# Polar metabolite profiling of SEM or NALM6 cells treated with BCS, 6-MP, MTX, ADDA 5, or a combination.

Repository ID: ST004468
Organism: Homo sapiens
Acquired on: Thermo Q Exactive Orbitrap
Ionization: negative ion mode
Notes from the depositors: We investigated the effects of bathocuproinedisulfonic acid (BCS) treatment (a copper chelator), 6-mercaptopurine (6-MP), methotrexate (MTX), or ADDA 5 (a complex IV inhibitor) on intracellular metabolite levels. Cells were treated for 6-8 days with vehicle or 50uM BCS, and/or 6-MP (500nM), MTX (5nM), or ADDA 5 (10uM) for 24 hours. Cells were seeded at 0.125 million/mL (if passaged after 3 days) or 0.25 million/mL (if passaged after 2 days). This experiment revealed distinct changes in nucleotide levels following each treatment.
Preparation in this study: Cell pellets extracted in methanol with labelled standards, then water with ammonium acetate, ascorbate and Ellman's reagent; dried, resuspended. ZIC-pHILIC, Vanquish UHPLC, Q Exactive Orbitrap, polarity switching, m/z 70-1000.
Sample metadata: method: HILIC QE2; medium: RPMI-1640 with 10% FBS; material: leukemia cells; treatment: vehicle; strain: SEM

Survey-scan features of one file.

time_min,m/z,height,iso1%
8.58,406.044,3.8e5,10
8.58,395.083,2.5e5,-
8.58,115.038,2.5e5,-
8.58,423.005,2.5e5,-
8.58,435.059,2.5e5,-
8.58,405.048,2.1e5,-
8.58,292.075,2.0e5,-
8.58,237.062,1.9e5,-
8.58,363.094,1.9e5,-
8.58,536.071,1.7e5,-
8.58,283.027,1.6e5,-
8.58,533.975,1.4e5,-
8.58,360.026,1.4e5,-
8.61,362.042,1.3e6,-
8.61,409.043,1.0e6,20
8.61,134.047,7.5e5,-
8.61,117.009,5.3e5,-
8.61,506.981,4.6e5,-
8.61,216.994,3.6e5,-
8.61,371.046,3.0e5,-
8.61,72.017,2.8e5,-
8.61,365.043,2.7e5,-
8.61,342.045,2.5e5,-
8.61,296.015,1.7e5,-
8.61,236.998,1.7e5,-
8.61,520.076,1.5e5,-
8.61,523.075,1.5e5,-
8.61,244.057,1.5e5,-
8.61,359.025,1.4e5,-
8.63,317.063,1.6e5,-
8.63,145.027,1.3e6,-
8.63,144.997,1.2e6,-
8.63,214.997,1.1e6,-
8.63,408.047,3.7e5,-
8.63,361.023,3.1e5,-
8.63,304.068,2.7e5,-
8.63,422.004,2.5e5,-
8.63,343.029,2.0e5,-
8.63,300.041,1.9e5,-
8.63,248.050,1.8e5,-
8.63,495.081,1.4e5,-
8.63,243.063,1.4e5,-
8.65,297.023,1.7e5,-
8.66,85.029,2.0e6,-
8.66,215.033,8.0e5,-
8.66,512.090,3.6e5,-
8.66,217.031,3.2e5,-
8.66,515.089,3.1e5,-
8.66,196.987,2.8e5,-
8.66,124.989,2.7e5,-
8.66,281.028,2.7e5,-
8.66,140.984,2.6e5,-
8.66,244.046,2.1e5,-
8.66,439.074,1.9e5,-
8.66,92.928,1.6e5,-
8.66,364.119,1.4e5,-
8.66,540.085,1.4e5,-
8.66,247.995,1.4e5,-
8.67,307.048,1.6e6,10
8.67,364.991,1.6e6,-
8.67,586.993,7.7e5,21
8.67,276.988,5.2e5,-
8.67,260.993,4.9e5,-
8.67,290.100,4.8e5,-
8.67,380.065,4.2e5,-
8.67,275.013,2.8e5,-
8.67,229.987,2.2e5,-
8.67,380.052,1.6e5,-
8.68,96.970,9.8e5,-
8.68,208.987,8.6e5,-
8.68,226.013,6.9e5,-
8.68,98.967,5.3e5,-
8.68,308.099,4.6e5,-
8.68,183.008,3.1e5,-
8.68,405.029,2.9e5,-
8.68,432.061,2.9e5,37
8.68,400.069,2.2e5,-
8.68,245.078,2.1e5,-
8.68,402.117,1.9e5,-
8.70,401.066,6.0e5,20
8.70,231.052,1.2e6,-
8.70,423.090,8.0e5,20
8.70,264.073,3.0e5,-
8.70,167.006,2.5e5,-
8.70,228.010,2.4e5,-
8.70,325.041,1.9e5,-
8.70,324.066,1.9e5,-
8.70,395.064,1.8e5,-
8.70,389.073,1.8e5,-
8.70,223.046,1.6e5,-
8.70,633.026,1.6e5,-
8.72,393.079,3.9e5,10
8.73,123.063,4.2e5,-
8.73,440.152,2.3e5,-
8.73,286.003,2.0e5,-
8.73,376.089,1.6e5,-
8.73,448.123,1.5e5,-
8.73,246.026,1.4e5,-
8.75,237.062,2.7e5,-
8.75,364.057,2.0e6,-
8.75,242.080,1.1e6,7
8.75,179.021,7.0e5,-
8.75,123.021,4.7e5,-
8.75,333.045,2.8e5,-
8.75,114.021,2.2e5,-
8.75,487.095,2.2e5,-
8.75,220.047,2.1e5,-
8.75,349.998,1.9e5,-
8.75,280.973,1.5e5,-
8.75,232.055,1.5e5,-
8.75,318.053,1.4e5,-
8.77,439.149,7.2e5,-
8.77,234.062,6.5e5,-
8.77,451.091,1.5e5,-
8.78,305.052,1.5e6,-
8.78,215.057,7.8e5,-
8.78,375.086,7.3e5,-
8.78,164.985,6.9e5,-
8.78,139.053,4.8e5,-
8.78,484.019,4.2e5,19
8.78,294.083,3.9e5,-
8.78,562.954,3.2e5,-
8.78,157.125,3.2e5,-
8.78,292.074,3.1e5,22
8.78,295.067,2.8e5,-
8.78,211.002,2.6e5,-
8.78,338.062,2.5e5,-
8.78,223.000,2.3e5,-
8.78,317.050,1.9e5,-
8.78,187.073,1.7e5,-
8.78,397.079,1.6e5,-
8.78,185.047,1.4e5,-
8.78,197.047,1.4e5,-
8.80,311.062,1.6e6,-
8.80,374.089,2.3e5,-
8.80,130.052,1.8e6,7
8.80,125.026,1.4e6,-
8.80,155.036,7.0e5,-
8.80,369.085,6.3e5,11
8.80,391.089,4.7e5,-
8.80,197.023,3.3e5,-
8.80,139.986,2.6e5,-
8.80,137.026,2.3e5,-
8.80,122.026,2.2e5,-
8.80,353.090,1.5e5,-
8.80,368.089,1.5e5,-
8.80,242.177,1.4e5,-
8.82,578.949,2.3e5,-
8.83,363.038,1.6e6,-
8.83,75.009,1.4e6,-
8.83,307.048,1.3e6,-
8.83,334.047,1.2e6,-
8.83,308.068,9.1e5,-
8.83,336.063,7.6e5,-
8.83,353.071,5.7e5,-
8.83,351.038,4.9e5,-
8.83,319.048,4.7e5,17
8.83,229.987,4.3e5,-
8.83,362.042,4.3e5,-
8.83,284.041,4.2e5,22
8.83,187.023,3.8e5,-
8.83,373.045,3.5e5,-
8.83,162.042,3.3e5,-
8.83,397.964,3.2e5,-
8.83,422.144,3.2e5,25
8.83,396.971,3.0e5,-
8.83,357.068,2.9e5,-
8.83,186.042,2.8e5,-
8.83,173.046,2.5e5,-
8.83,181.993,2.2e5,-
8.83,355.034,2.2e5,-
8.83,290.099,1.9e5,-
8.83,380.052,1.7e5,-
8.83,293.069,1.6e5,-
8.83,219.052,1.6e5,-
8.85,353.054,1.1e6,13
8.85,291.072,1.6e6,-
8.85,171.008,1.1e6,-
8.85,163.075,6.9e5,-
8.85,143.036,5.8e5,-
8.85,280.029,5.1e5,21
8.85,251.078,4.4e5,-
8.85,318.096,3.8e5,-
8.85,252.034,3.1e5,24
8.85,331.089,2.9e5,-
8.85,193.036,2.8e5,-
8.85,246.062,2.4e5,-
8.85,118.016,2.2e5,-
8.85,196.055,2.1e5,-
8.85,170.047,1.8e5,-
8.87,256.096,4.4e5,-
8.87,154.063,4.6e5,-
8.87,287.041,4.4e5,-
8.87,159.031,3.4e5,-
8.87,469.101,2.8e5,37
8.87,91.022,2.4e5,-
8.87,152.037,1.7e5,-
8.87,124.042,1.4e5,-
8.90,276.987,1.6e6,-
8.90,426.937,1.6e6,-
8.90,260.993,1.3e6,-
8.90,110.992,9.9e5,-
8.90,122.993,9.7e5,-
8.90,364.991,9.1e5,-
8.90,155.002,7.9e5,-
8.90,155.994,6.4e5,-
8.90,586.993,5.3e5,-
8.90,135.058,4.1e5,-
8.90,138.003,2.9e5,-
8.90,352.058,2.7e5,-
8.90,106.997,1.9e5,-
8.90,136.042,1.8e5,-
8.90,226.019,1.7e5,-
8.90,140.037,1.7e5,-
8.92,439.091,1.6e6,18
8.92,377.054,4.3e5,-
8.92,172.027,3.1e5,-
8.92,407.084,2.4e5,25
8.92,142.016,1.9e5,-
8.92,156.014,1.7e5,-
8.92,124.018,1.7e5,-
8.92,127.042,1.7e5,-
8.92,378.067,1.6e5,-
8.92,137.008,1.5e5,-
8.92,351.094,1.4e5,-
8.94,383.064,1.3e6,14
8.94,438.094,4.4e5,-
8.95,168.014,2.2e6,-
8.95,151.005,2.2e6,7
8.95,247.046,1.4e6,12
8.95,563.950,1.2e6,25
8.95,229.036,3.3e5,-
8.95,123.010,3.2e5,-
8.95,382.080,3.2e5,-
8.95,92.048,3.1e5,-
8.95,367.069,2.3e5,-
8.95,364.070,2.3e5,31
8.95,274.972,2.2e5,-
8.95,377.084,2.2e5,30
8.95,115.078,2.0e5,-
8.95,212.003,1.8e5,-
8.95,229.047,1.5e5,-
8.95,344.009,1.5e5,-
8.95,437.075,1.4e5,-
8.97,321.081,5.1e5,-
8.97,320.965,3.8e5,-
8.97,133.042,8.7e5,-
8.97,80.965,7.7e5,-
8.97,419.064,4.8e5,15
8.97,137.037,4.7e5,-
8.97,382.068,3.6e5,-
8.97,168.055,3.5e5,-
8.97,428.095,3.3e5,21
8.97,255.993,3.1e5,-
8.97,381.085,1.9e5,-
8.97,213.079,1.7e5,-
8.97,81.046,1.7e5,-
8.97,167.000,1.6e5,-
8.97,138.016,1.4e5,-
8.99,335.063,1.6e6,-
9.00,271.057,5.7e5,-
9.00,377.073,2.9e5,-
9.00,401.057,2.5e5,-
9.00,219.176,2.3e5,-
9.00,454.057,2.2e5,-
9.00,325.998,2.2e5,-
9.00,233.155,1.8e5,-
9.00,95.980,1.6e5,-
9.00,171.042,1.5e5,-
9.02,346.056,7.8e5,-
9.02,276.073,4.3e5,-
9.02,465.070,3.8e5,12
9.02,381.049,2.1e5,-
9.02,169.063,1.1e6,-
9.02,383.986,4.6e5,-
9.02,109.042,2.6e5,-
9.02,166.055,2.5e5,-
9.02,408.060,2.5e5,-
9.02,164.058,2.1e5,-
9.02,333.028,2.1e5,-
9.02,407.064,2.0e5,-
9.02,345.028,1.6e5,-
9.02,184.026,1.5e5,-
9.04,409.044,4.9e5,12
9.04,379.033,2.0e5,-
9.05,363.038,5.6e5,-
9.05,168.044,3.2e5,-
9.05,144.032,2.7e5,-
9.05,445.043,1.8e5,-
9.07,391.033,8.9e5,18
9.07,662.104,1.9e6,25
9.07,149.037,7.2e5,-
9.07,88.988,5.7e5,-
9.07,165.021,2.3e5,-
9.07,171.140,1.6e5,-
9.07,146.047,1.4e5,-
9.09,540.054,1.5e6,19
9.09,317.033,4.8e5,-
9.09,390.037,2.6e5,-
9.09,421.063,1.4e5,-
9.10,192.024,1.7e6,-
9.10,349.059,1.4e6,12
9.10,89.024,1.3e6,-
9.10,363.057,5.9e5,-
9.10,389.034,5.0e5,-
9.10,347.043,4.2e5,-
9.10,348.063,3.7e5,-
9.10,121.031,3.5e5,-
9.10,390.049,3.2e5,36
9.10,153.021,3.2e5,-
9.10,361.023,1.9e5,-
9.10,408.047,1.8e5,-
9.10,290.052,1.7e5,-
9.10,522.089,1.4e5,-
9.10,278.999,1.4e5,-
9.11,449.075,5.0e5,-
9.11,369.057,4.3e5,19
9.12,374.042,2.2e6,-
9.12,151.053,1.5e6,-
9.12,272.089,7.6e5,-
9.12,199.037,7.1e5,-
9.12,392.052,5.2e5,-
9.12,76.970,5.2e5,-
9.12,102.020,4.6e5,-
9.12,131.000,4.5e5,-
9.12,365.037,4.4e5,-
9.12,246.034,3.4e5,-
9.12,429.049,3.2e5,-
9.12,280.068,3.1e5,-
9.12,350.073,2.5e5,-
9.12,479.086,2.2e5,-
9.12,461.075,2.1e5,-
9.12,290.088,2.0e5,-
9.12,341.073,1.9e5,-
9.12,384.988,1.8e5,-
9.12,390.998,1.7e5,-
9.12,447.059,1.7e5,-
9.12,455.040,1.7e5,-
9.12,262.065,1.7e5,-
9.12,386.042,1.6e5,-
9.12,309.916,1.6e5,-
9.12,559.973,1.6e5,-
9.12,372.039,1.5e5,-
9.12,518.095,1.5e5,-
9.12,441.089,1.5e5,-
9.12,321.014,1.4e5,-
9.12,428.053,1.4e5,-
9.12,387.105,1.4e5,-
9.14,379.052,5.1e5,-
9.14,86.001,1.5e6,-
9.14,203.021,1.3e6,-
9.14,387.038,7.9e5,-
9.14,369.004,7.2e5,-
9.14,126.021,4.6e5,-
9.14,447.078,3.6e5,-
9.14,260.992,2.9e5,-
9.14,303.967,2.8e5,-
9.14,407.013,2.7e5,-
9.14,478.088,2.4e5,-
9.14,417.048,2.3e5,-
9.14,314.052,2.1e5,-
9.14,389.053,1.7e5,-
9.17,359.060,4.4e5,-
9.17,322.022,3.5e5,-
9.17,266.088,3.3e5,-
9.17,353.071,3.1e5,-
9.17,373.057,3.0e5,-
9.17,322.078,2.3e5,-
9.17,310.078,2.2e5,-
9.19,217.047,2.2e6,-
9.19,127.053,1.6e6,-
9.19,174.999,1.1e6,-
9.19,351.042,9.9e5,-
9.19,73.029,8.9e5,-
9.19,456.025,3.5e5,-
9.19,275.042,3.5e5,-
9.19,410.086,3.2e5,-
9.19,303.037,3.2e5,-
9.21,353.993,1.1e6,-
9.22,607.939,2.0e6,25
9.22,300.040,1.1e6,-
9.22,393.079,7.2e5,4
9.22,332.076,6.4e5,-
9.22,389.014,6.2e5,-
9.22,72.993,5.9e5,-
9.22,382.966,5.2e5,-
9.22,386.066,4.3e5,-
9.22,233.031,4.2e5,-
9.22,571.055,3.3e5,-
9.24,303.465,6.2e5,-
9.24,476.072,3.7e5,-
9.27,406.009,2.0e6,-
9.27,182.010,1.9e6,-
9.27,231.063,1.9e6,-
9.27,88.012,1.2e6,-
9.27,253.003,1.0e6,-
9.27,175.967,9.9e5,-
9.27,361.048,6.7e5,-
9.27,317.052,5.4e5,-
9.27,259.985,4.9e5,-
